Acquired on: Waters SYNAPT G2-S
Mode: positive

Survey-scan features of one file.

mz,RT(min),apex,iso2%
333.331,18.01,2.4e2,-
987.565,18.05,4.1e2,-
215.180,18.05,3.5e2,-
466.818,18.05,3.1e2,-
239.180,18.05,2.9e2,-
223.064,18.05,2.9e2,-
309.324,18.05,2.8e2,-
208.064,18.05,2.5e2,-
329.251,18.05,2.4e2,-
696.237,18.07,3.6e2,-
1054.577,18.07,2.6e2,-
537.384,18.07,2.6e2,-
281.051,18.07,3.7e2,-
550.340,18.07,3.1e2,-
513.263,18.07,2.8e2,-
1059.532,18.07,2.7e2,-
425.079,18.08,4.8e2,-
486.263,18.08,3.2e2,-
504.276,18.08,3.1e2,-
548.288,18.08,3.1e2,-
322.261,18.08,2.9e2,-
467.122,18.08,4.4e2,-
277.038,18.08,4.2e2,-
528.883,18.08,2.8e2,-
211.147,18.08,2.7e2,-
620.255,18.08,2.6e2,-
634.390,18.09,2.8e2,-
407.222,18.09,3.4e2,-
467.126,18.09,3.2e2,-
558.360,18.09,2.7e2,-
588.379,18.10,4.3e2,-
353.352,18.10,3.9e2,-
481.319,18.10,3.7e2,-
523.292,18.10,3.0e2,-
377.090,18.10,2.4e2,-
347.272,18.10,2.7e2,-
406.772,18.10,2.7e2,-
645.532,18.11,3.3e2,-
451.346,18.11,4.1e2,-
319.086,18.11,3.0e2,-
